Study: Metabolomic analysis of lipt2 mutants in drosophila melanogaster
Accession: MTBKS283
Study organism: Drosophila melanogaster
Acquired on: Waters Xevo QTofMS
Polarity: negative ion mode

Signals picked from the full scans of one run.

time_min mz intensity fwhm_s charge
5.32 179.055 4.1e0 6 -
5.34 133.013 5.1e0 3 -
5.34 652.071 3.0e0 4 -
5.36 191.094 6.4e0 3 -
5.39 111.011 5.0e0 5 -
5.39 174.964 4.1e0 4 -
5.40 170.830 6.1e0 11 -
5.40 87.041 5.1e0 7 -
5.41 232.990 1.4e1 7 -
5.42 89.023 7.1e0 4 -
5.42 70.947 2.0e0 6 -
5.43 172.832 6.1e0 6 -
5.43 61.016 3.0e0 7 -
5.45 142.021 1.3e1 8 -
5.45 169.046 7.5e0 4 -
5.46 203.989 4.1e0 6 -
5.46 362.493 3.0e0 4 -
5.47 352.045 9.1e0 6 -
5.47 91.004 3.0e0 5 -
5.48 60.020 8.1e0 10 -
5.50 190.053 1.3e1 7 -
5.50 142.017 1.1e1 5 -
5.53 218.009 1.3e1 6 -
5.53 96.961 1.0e1 5 -
5.53 102.958 4.1e0 5 -
5.53 116.972 3.0e0 11 -
5.53 195.988 3.0e0 6 -
5.54 128.007 4.1e0 9 -
5.56 188.970 1.0e1 8 -
5.56 204.992 4.1e0 4 -
5.56 61.017 4.1e0 4 -
5.57 228.160 3.0e0 7 -
5.59 105.015 4.0e0 6 -
5.60 87.041 4.5e0 6 -
5.61 263.011 5.1e0 6 -
5.63 60.015 1.1e1 8 -
5.63 128.963 6.1e0 5 -
5.63 102.957 3.0e0 5 -
5.64 156.097 2.0e0 5 -
5.66 96.964 1.1e1 10 -
5.66 201.024 5.1e0 6 -
5.70 85.029 8.1e0 3 -
5.70 131.000 7.1e0 5 -
5.70 192.359 4.4e0 6 -
5.70 105.020 3.0e0 3 -
5.70 57.036 2.0e0 7 -
5.71 87.043 5.1e0 10 -
5.73 232.987 1.5e1 17 -
5.73 296.958 6.1e0 5 -
5.74 115.007 6.1e0 8 -
5.75 143.026 4.1e0 15 -
5.75 116.973 3.0e0 8 -
5.76 103.002 7.1e0 5 -
5.76 128.958 6.1e0 4 -
5.78 218.004 6.1e0 7 -
5.80 143.073 2.0e0 6 -
5.85 96.966 1.0e1 8 -
5.85 192.955 4.1e0 4 -
5.85 101.020 3.0e0 5 -
5.85 117.020 2.0e0 8 -
5.87 89.026 6.1e0 5 -
5.89 128.961 7.1e0 5 -
5.89 199.941 4.1e0 4 -
5.90 129.014 4.1e0 4 -
5.91 142.019 1.5e1 29 -
5.91 201.028 6.1e0 5 -
5.92 169.050 1.0e1 4 -
5.92 299.009 9.1e0 6 -
5.94 100.041 2.0e0 6 -
5.95 159.065 3.0e0 7 -
5.96 142.015 1.2e1 6 -
5.97 161.088 5.1e0 7 -
5.98 89.023 6.9e0 8 -
5.99 70.946 4.1e0 9 -
5.99 111.015 3.0e0 6 -
6.04 192.957 3.0e0 6 -
6.05 228.160 4.6e0 7 -
6.05 168.839 3.0e0 5 -
6.05 150.057 2.0e0 5 -
6.08 170.834 5.1e0 10 -
6.09 244.964 9.1e0 6 -
6.10 232.984 8.0e0 8 -
6.13 87.043 5.1e0 9 -
6.16 155.075 6.0e0 10 -
6.17 60.018 9.1e0 5 -
6.32 105.022 9.1e0 2 -
6.32 60.018 7.0e0 7 -
6.32 61.015 5.1e0 6 -
6.33 191.017 1.3e1 5 -
6.36 158.996 8.1e0 6 -
6.36 143.019 6.1e0 6 -
6.38 191.022 1.1e1 13 -
6.38 285.003 4.1e0 6 -
6.38 114.057 4.1e0 13 -
6.39 188.975 1.5e1 14 -
6.39 89.025 6.1e0 8 -
6.41 170.833 6.1e0 7 -
6.41 142.384 2.0e0 6 -
6.43 168.829 3.0e0 4 -
6.45 242.962 1.0e1 4 -
